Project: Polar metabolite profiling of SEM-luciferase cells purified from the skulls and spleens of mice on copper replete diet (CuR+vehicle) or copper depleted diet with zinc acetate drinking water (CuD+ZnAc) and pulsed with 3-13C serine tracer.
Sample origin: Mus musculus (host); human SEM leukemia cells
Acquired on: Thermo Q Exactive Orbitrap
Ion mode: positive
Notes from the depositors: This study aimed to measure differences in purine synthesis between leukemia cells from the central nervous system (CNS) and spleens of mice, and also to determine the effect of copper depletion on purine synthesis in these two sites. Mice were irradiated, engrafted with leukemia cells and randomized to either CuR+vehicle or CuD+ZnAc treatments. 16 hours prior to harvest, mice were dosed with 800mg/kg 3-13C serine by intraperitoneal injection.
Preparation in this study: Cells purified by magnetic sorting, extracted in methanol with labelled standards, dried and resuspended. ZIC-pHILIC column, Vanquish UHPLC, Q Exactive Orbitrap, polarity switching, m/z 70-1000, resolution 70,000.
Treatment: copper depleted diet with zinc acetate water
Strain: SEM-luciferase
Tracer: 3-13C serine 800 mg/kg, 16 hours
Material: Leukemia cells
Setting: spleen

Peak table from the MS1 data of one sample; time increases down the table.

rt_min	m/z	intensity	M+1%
1.24	439.356	1.2e5	-
1.24	326.291	1.1e5	-
1.24	600.433	1.1e5	-
1.24	702.503	1.1e5	-
1.24	647.351	9.9e4	-
1.24	403.331	9.9e4	-
1.24	452.220	9.3e4	-
1.24	448.264	8.4e4	-
1.24	75.093	8.2e4	-
1.24	183.137	7.7e4	-
1.30	556.408	1.2e5	-
1.30	433.364	1.1e5	-
1.30	234.181	1.1e5	-
1.30	256.148	1.0e5	-
1.30	446.359	9.7e4	-
1.30	193.143	8.3e4	-
1.32	103.086	3.6e5	-
1.32	326.364	2.8e5	-
1.32	87.055	1.4e5	-
1.32	429.362	1.2e5	-
1.34	278.111	1.2e5	-
1.34	74.098	1.1e5	-
1.34	258.199	9.7e4	-
1.34	112.112	8.8e4	-
1.34	221.014	8.5e4	-
1.36	266.165	1.9e5	-
1.36	174.112	8.8e4	-
1.36	280.091	8.6e4	-
1.38	137.082	5.8e5	-
1.38	97.076	5.6e5	-
1.38	154.097	5.2e5	-
1.38	151.097	4.7e5	-
1.38	165.113	4.2e5	-
1.38	163.097	3.8e5	-
1.38	145.096	3.7e5	-
1.38	136.086	3.4e5	-
1.38	115.086	3.3e5	-
1.38	166.097	3.3e5	-
1.38	152.081	2.8e5	-
1.38	149.081	2.8e5	-
1.38	298.335	2.5e5	-
1.38	126.066	2.1e5	-
1.38	150.102	1.9e5	-
1.38	143.081	1.5e5	-
1.38	95.060	1.4e5	-
1.38	114.054	1.2e5	-
1.38	230.135	1.2e5	-
1.38	228.119	1.1e5	-
1.38	86.060	1.1e5	-
1.38	309.215	1.0e5	-
1.38	228.155	9.8e4	-
1.38	216.976	8.4e4	-
1.40	385.159	2.3e5	-
1.40	256.169	1.2e5	-
1.40	198.112	8.9e4	-
1.42	282.269	1.2e5	-
1.44	142.086	8.3e4	-
1.46	435.194	1.6e5	-
1.46	517.322	1.5e5	-
1.46	368.406	1.3e5	-
1.46	445.309	1.3e5	-
1.46	152.106	1.2e5	-
1.46	600.432	1.2e5	-
1.46	372.147	1.0e5	-
1.46	374.343	7.9e4	-
1.46	238.139	6.9e4	-
1.48	250.171	5.1e5	-
1.48	270.308	1.5e5	-
1.48	301.129	1.4e5	-
1.48	421.210	8.6e4	-
1.48	183.137	6.6e4	-
1.50	282.106	1.1e5	-
1.52	128.106	1.2e5	-
1.53	518.223	1.7e5	-
1.53	411.133	1.3e5	-
1.53	216.156	8.0e4	-
1.55	125.082	2.7e5	-
1.55	411.355	1.8e5	-
1.55	449.341	1.4e5	-
1.55	147.091	1.3e5	-
1.55	337.017	1.2e5	-
1.55	163.075	9.3e4	-
1.55	220.130	9.2e4	-
1.55	102.091	8.0e4	-
1.57	371.143	4.4e5	-
1.57	412.167	9.2e4	-
1.57	316.198	9.2e4	-
1.57	149.059	9.2e4	-
1.57	571.427	8.7e4	-
1.57	313.106	8.7e4	-
1.59	647.481	1.8e5	-
1.59	376.299	1.2e5	-
1.59	179.092	9.9e4	-
1.59	196.096	8.6e4	-
1.61	369.365	1.1e5	-
1.61	182.080	1.1e5	-
1.61	360.346	1.1e5	-
1.61	448.207	9.9e4	-
1.61	386.307	9.5e4	-
1.63	312.264	1.1e5	-
1.63	196.132	9.2e4	-
1.65	858.496	2.0e5	-
1.65	816.543	1.9e5	-
1.65	214.251	1.4e5	-
1.65	152.033	1.2e5	-
1.67	834.496	3.3e5	68
1.69	603.500	3.0e5	-
1.69	577.485	2.5e5	-
1.69	625.484	1.4e5	-
1.71	880.561	6.0e5	44
1.71	840.543	4.8e5	51
1.71	87.091	4.5e5	-
1.71	810.494	3.4e5	53
1.71	876.530	3.0e5	-
1.71	930.398	2.7e5	82
1.71	943.395	2.2e5	-
1.73	719.311	6.8e5	37
1.73	902.366	5.6e5	50
1.73	682.329	5.5e5	-
1.73	902.548	4.2e5	59
1.73	520.321	3.5e5	-
1.73	721.327	3.4e5	-
1.73	533.316	3.2e5	-
1.73	885.518	2.5e5	-
1.73	762.498	2.3e5	-
1.73	885.339	1.9e5	-
1.75	654.297	4.3e5	-
1.75	443.279	4.3e5	-
1.75	695.325	3.6e5	-
1.75	735.306	3.4e5	-
1.75	700.493	3.0e5	-
1.75	882.573	2.7e5	-
1.77	796.552	5.6e5	53
1.77	748.494	5.4e5	58
1.77	780.558	4.7e5	49
1.77	483.034	4.6e5	-
1.77	466.146	4.4e5	-
1.77	691.280	3.9e5	-
1.77	790.502	3.9e5	-
1.77	732.307	3.8e5	-
1.77	772.551	3.8e5	58
1.77	676.269	3.7e5	-
1.77	754.537	3.5e5	-
1.77	684.169	3.1e5	-
1.77	658.257	2.3e5	-
1.79	84.509	6.2e5	-
1.79	856.554	6.0e5	58
1.79	86.951	5.8e5	-
1.79	718.541	5.7e5	-
1.79	811.636	5.3e5	65
1.79	804.519	4.7e5	-
1.79	781.524	4.7e5	-
1.79	86.950	4.6e5	-
1.79	84.507	4.5e5	-
1.79	429.263	4.2e5	-
1.79	512.382	4.2e5	-
1.79	794.535	4.1e5	-
1.79	747.538	4.1e5	-
1.79	470.939	4.1e5	-
1.79	90.066	3.9e5	-
1.79	84.285	3.9e5	-
1.79	87.399	3.8e5	-
1.79	718.504	3.8e5	-
1.79	692.261	3.3e5	-
1.79	728.524	3.0e5	-
1.79	541.083	3.0e5	-
1.79	84.283	2.9e5	-
1.79	90.064	2.9e5	-
1.79	439.327	2.9e5	-
1.79	87.063	2.8e5	-
1.79	87.398	2.6e5	-
1.79	778.541	2.6e5	-
1.79	771.537	2.5e5	-
1.79	87.175	2.5e5	-
1.79	84.620	2.4e5	-
1.79	89.842	2.4e5	-
1.79	90.177	2.3e5	-
1.79	87.061	2.1e5	-
1.79	87.511	1.7e5	-
1.79	90.176	1.6e5	-
1.81	793.525	4.6e5	-
1.81	184.072	4.3e5	-
1.81	678.440	4.1e5	-
1.81	672.237	4.1e5	-
1.81	221.114	4.0e5	-
1.81	792.559	3.3e5	71
1.81	774.567	3.2e5	-
1.81	716.489	3.1e5	-
1.81	706.558	2.9e5	-
1.82	572.402	6.4e5	-
1.82	299.150	6.0e5	-
1.82	706.505	5.4e5	-
1.82	468.360	4.7e5	-
1.82	209.115	4.6e5	-
1.82	295.179	4.5e5	-
1.82	616.429	4.0e5	-
1.82	255.116	3.8e5	-
1.82	776.525	3.8e5	-
1.82	313.317	3.6e5	-
1.82	237.107	3.6e5	-
1.82	701.524	2.6e5	-
1.82	690.393	2.4e5	-
1.82	408.346	2.3e5	-
1.82	754.505	2.2e5	-
1.84	472.311	6.0e5	-
1.84	382.276	5.0e5	-
1.84	333.153	4.8e5	-
1.84	357.198	3.6e5	-
1.84	602.340	3.2e5	-
1.84	384.255	3.0e5	-
1.84	730.504	2.9e5	-
1.84	644.460	2.2e5	-
1.86	380.318	6.3e5	-
1.86	463.338	6.2e5	-
1.86	650.405	5.2e5	-
1.86	293.165	4.8e5	-
1.86	372.219	3.7e5	-
1.86	317.158	3.7e5	-
1.86	344.227	3.6e5	-
1.86	554.254	3.5e5	-
1.86	358.278	3.3e5	-
1.86	538.485	3.1e5	-
1.86	743.507	3.1e5	-
1.86	634.418	2.8e5	-
1.86	805.524	2.8e5	-
1.86	267.188	2.8e5	-
1.86	452.368	2.8e5	-
1.86	818.607	2.7e5	-
1.86	355.323	2.4e5	-
1.88	478.935	6.2e5	-
1.88	294.216	5.9e5	-
1.88	326.994	5.4e5	-
1.88	424.341	5.3e5	-
1.88	328.991	5.2e5	-
1.88	332.317	5.1e5	-
1.88	501.085	4.8e5	-
1.88	387.173	4.8e5	-
1.88	277.191	4.6e5	-
1.88	368.297	4.5e5	-
1.88	343.171	4.5e5	-
1.88	766.539	4.5e5	-
1.88	368.245	4.4e5	-
1.88	335.265	4.2e5	-
1.88	862.597	3.9e5	63
1.88	379.276	3.6e5	-
1.88	506.254	3.6e5	-
1.88	384.291	3.5e5	-
1.88	319.213	3.4e5	-
1.88	529.399	3.4e5	-
1.88	556.408	3.4e5	-
1.88	394.310	3.4e5	-
1.88	774.509	3.3e5	-
1.88	552.235	3.1e5	-
1.88	356.263	3.0e5	-
1.88	392.234	2.9e5	-
1.88	364.325	2.7e5	-
1.88	426.346	2.6e5	-
1.88	437.348	2.6e5	-
1.88	839.603	2.5e5	-
1.88	275.104	2.4e5	-
1.88	438.946	2.4e5	-
1.88	514.289	2.4e5	-
1.88	795.539	2.3e5	-
1.90	401.240	5.3e5	-
1.90	322.245	5.3e5	-
1.90	322.281	5.2e5	-
1.90	549.943	5.2e5	-
1.90	293.186	5.0e5	-
1.90	866.011	4.6e5	-
1.90	424.987	4.1e5	-
1.90	570.423	3.8e5	-
1.90	530.038	3.7e5	-
1.90	462.940	3.7e5	-
1.90	384.276	3.5e5	-
1.90	454.347	3.4e5	-
1.90	614.449	3.2e5	-
1.90	702.505	3.2e5	-
1.90	372.328	2.7e5	-
1.90	398.268	2.7e5	-
1.90	378.949	2.7e5	-
1.90	506.381	2.7e5	-
1.90	590.391	2.6e5	-
1.90	302.221	2.5e5	-
1.90	508.271	2.4e5	-
1.90	346.242	2.3e5	-
1.90	378.338	2.3e5	-
1.92	475.975	4.1e5	-
1.94	306.114	4.7e5	-
1.94	628.348	3.2e5	-
1.94	171.185	3.2e5	-
1.94	386.307	2.6e5	-
1.96	453.342	6.6e5	-
1.96	696.404	6.1e5	-
1.96	497.313	5.7e5	-
1.96	254.205	4.4e5	-
1.96	606.335	4.3e5	-
1.96	269.203	4.1e5	-
1.96	357.219	4.0e5	-
1.96	740.432	3.8e5	-
1.96	423.252	3.3e5	-
1.96	600.433	3.2e5	-
1.96	297.231	2.8e5	-
1.96	546.365	2.8e5	-
1.96	546.321	2.7e5	-
1.96	354.247	2.6e5	-
1.96	283.180	2.6e5	-
1.96	313.309	2.6e5	-
1.98	350.310	5.6e5	-
1.98	415.188	4.0e5	-
1.98	736.399	3.6e5	-
1.98	473.054	3.5e5	-
1.98	487.069	3.2e5	-
1.98	672.373	3.0e5	-
1.98	815.663	3.0e5	-
1.98	278.084	2.9e5	-
1.98	310.210	2.8e5	-
1.98	352.232	2.6e5	-
1.98	284.285	2.2e5	-
2.00	355.997	5.8e5	-
2.00	305.236	5.3e5	-
2.00	893.952	5.1e5	60
2.00	379.230	4.6e5	-
2.00	518.285	2.9e5	-
2.02	370.313	4.2e5	-
2.02	473.235	4.0e5	-
2.02	377.214	2.9e5	-
2.02	413.371	2.9e5	-
2.02	354.268	2.9e5	-
2.02	156.149	2.7e5	-
2.02	317.266	2.4e5	-
2.02	396.252	2.3e5	-
2.04	460.243	6.9e5	-
2.04	544.305	6.0e5	-
2.04	272.214	5.8e5	-
2.04	350.289	5.8e5	-
2.04	330.250	5.4e5	-
2.04	180.174	5.0e5	-
2.04	445.220	4.9e5	-
2.04	388.192	4.8e5	-
2.04	304.288	4.4e5	-
2.04	378.968	4.4e5	-
2.04	481.020	4.3e5	-
2.04	562.310	4.3e5	-
2.04	300.205	4.2e5	-
2.04	517.088	4.0e5	-
2.04	368.260	3.9e5	-
2.04	163.147	3.8e5	-
2.04	584.322	3.8e5	-
2.04	314.257	3.6e5	-
2.04	316.198	3.5e5	-
2.04	650.362	3.5e5	-
2.04	653.379	3.3e5	-
2.04	335.207	2.9e5	-
2.04	274.193	2.9e5	-
2.04	338.254	2.9e5	-
2.04	247.221	2.8e5	-
2.04	227.161	2.8e5	-
2.04	484.919	2.7e5	-
2.04	261.235	2.6e5	-
2.04	225.145	2.5e5	-
2.04	255.189	2.4e5	-
2.04	123.116	2.4e5	-
2.04	318.213	2.3e5	-
2.05	386.213	5.9e5	-
2.05	250.057	5.8e5	-
2.05	692.372	5.2e5	-
2.05	288.243	5.2e5	-
2.05	258.199	4.1e5	-
2.05	286.228	4.1e5	-
2.05	432.225	3.9e5	-
2.05	303.220	3.8e5	-
2.05	305.257	3.5e5	-
2.05	181.158	3.1e5	-
2.05	240.191	3.1e5	-
2.05	337.090	3.0e5	-
2.05	540.296	2.9e5	-
2.05	210.183	2.3e5	-
2.07	380.260	3.6e5	-
2.07	237.180	3.4e5	-
2.07	494.294	2.6e5	-
2.07	191.106	2.5e5	-
2.07	272.178	2.2e5	-
2.09	191.142	3.2e5	-
2.11	275.223	6.1e5	-
2.13	192.137	6.3e5	-
2.13	208.168	5.5e5	-
2.13	250.172	4.3e5	-
2.13	286.192	4.2e5	-
2.13	123.080	4.1e5	-
2.13	328.096	4.0e5	-
2.13	195.137	3.7e5	-
2.13	648.224	3.6e5	-
2.13	301.273	3.5e5	-
2.13	326.239	3.5e5	-
2.13	269.130	3.1e5	-
2.13	314.184	2.9e5	-
2.13	181.121	2.8e5	-
2.15	472.246	4.9e5	-
2.15	371.307	4.6e5	-
2.15	427.070	3.2e5	-
